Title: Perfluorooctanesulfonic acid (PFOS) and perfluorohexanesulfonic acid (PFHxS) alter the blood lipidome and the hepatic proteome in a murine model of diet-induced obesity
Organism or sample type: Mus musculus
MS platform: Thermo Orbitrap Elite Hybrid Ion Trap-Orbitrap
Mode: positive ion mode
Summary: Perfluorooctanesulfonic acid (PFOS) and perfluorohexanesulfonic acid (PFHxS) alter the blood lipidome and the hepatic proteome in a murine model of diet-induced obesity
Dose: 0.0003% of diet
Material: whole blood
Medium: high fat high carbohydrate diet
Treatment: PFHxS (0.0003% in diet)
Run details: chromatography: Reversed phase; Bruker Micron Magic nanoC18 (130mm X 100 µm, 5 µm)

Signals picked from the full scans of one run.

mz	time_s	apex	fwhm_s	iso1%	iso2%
429.500	2815	3.8e3	29	-	-
714.160	2815	3.4e3	33	-	-
429.574	2815	3.3e3	50	-	-
355.479	2815	2.7e3	34	-	-
428.599	2824	3.8e3	50	-	-
429.546	2824	3.0e3	34	-	-
355.441	2832	3.5e3	54	-	-
354.703	2832	3.5e3	58	-	-
429.431	2832	2.9e3	33	-	-
428.579	2832	2.9e3	34	-	-
656.140	2836	6.1e3	20	-	-
384.041	2836	4.2e3	194	-	-
355.327	2836	3.0e3	33	-	-
355.494	2836	3.0e3	16	-	-
354.650	2836	2.8e3	24	-	-
439.203	2840	8.5e3	49	-	-
354.543	2840	5.4e3	45	-	-
355.483	2840	4.5e3	41	-	-
355.333	2840	4.5e3	37	-	-
429.638	2840	4.3e3	50	-	-
429.442	2840	4.2e3	41	-	-
354.738	2840	3.8e3	62	-	-
383.141	2840	3.7e3	79	-	-
354.681	2840	3.7e3	29	-	-
429.582	2840	3.5e3	58	-	-
429.648	2840	3.2e3	79	-	-
376.094	2840	2.8e3	37	-	-
355.374	2840	2.7e3	29	-	-
428.537	2840	2.6e3	24	-	-
355.382	2840	2.3e3	50	-	-
354.726	2844	3.8e3	29	-	-
355.463	2844	3.6e3	29	-	-
429.612	2844	2.8e3	33	-	-
354.661	2848	4.0e3	53	-	-
1302.316	2857	6.5e3	70	-	-
473.024	2857	6.0e3	70	-	-
600.113	2857	5.5e3	41	-	-
686.199	2857	4.8e3	86	-	-
478.998	2857	4.5e3	29	-	-
913.212	2861	1.6e4	58	-	-
582.102	2861	1.4e4	17	-	-
914.191	2861	1.0e4	58	-	-
1224.341	2861	1.0e4	70	-	-
677.175	2861	9.0e3	29	53	-
1075.304	2861	8.0e3	115	63	-
507.066	2861	7.7e3	66	-	-
721.201	2861	7.4e3	33	-	-
638.214	2861	7.2e3	70	-	-
588.163	2861	7.0e3	86	-	-
633.091	2861	6.7e3	25	-	-
988.211	2861	6.6e3	66	-	-
807.571	2861	6.6e3	54	-	-
1098.255	2861	6.4e3	95	-	-
355.543	2861	5.7e3	37	-	-
541.120	2861	5.5e3	70	-	-
354.606	2861	5.3e3	53	-	-
654.192	2861	5.0e3	42	-	-
420.031	2861	4.9e3	29	-	-
639.215	2861	4.9e3	33	-	-
1061.229	2861	4.7e3	54	-	-
1411.360	2861	4.6e3	46	-	-
493.014	2861	4.3e3	21	-	-
354.793	2865	2.9e3	29	-	-
355.408	2869	3.3e3	53	-	-
913.191	2873	1.2e4	58	-	-
1074.305	2873	1.1e4	124	-	-
416.073	2873	8.7e3	57	-	-
1301.316	2873	8.5e3	70	-	-
1299.317	2873	6.9e3	107	-	-
683.006	2873	6.4e3	82	-	-
567.573	2873	5.4e3	24	-	-
419.038	2873	5.3e3	17	-	-
355.599	2873	5.2e3	37	-	-
354.675	2873	5.1e3	61	-	-
354.347	2873	5.0e3	54	-	-
435.086	2873	4.9e3	65	-	-
567.050	2873	4.8e3	58	-	-
355.519	2873	4.7e3	58	-	-
354.815	2873	4.3e3	29	-	-
546.134	2873	3.9e3	29	-	-
1407.362	2881	4.1e3	41	-	-
385.117	2886	6.8e3	45	-	-
782.567	2886	6.0e3	49	-	-
595.584	2886	5.9e3	24	-	-
916.192	2886	5.9e3	62	-	-
1295.362	2886	5.2e3	70	-	-
1157.276	2886	4.3e3	33	-	-
1062.230	2886	3.8e3	29	-	-
354.781	2886	3.1e3	41	-	-
1221.343	2889	1.8e4	87	-	-
946.197	2889	8.9e3	103	82	-
945.197	2889	8.6e3	128	-	-
751.193	2889	8.1e3	103	73	-
746.604	2889	7.6e3	45	-	-
987.209	2889	7.5e3	86	-	-
541.175	2889	6.5e3	58	-	-
879.195	2889	5.3e3	66	-	-
761.587	2889	5.2e3	87	-	-
570.546	2889	4.8e3	58	-	-
1171.275	2889	4.8e3	41	-	-
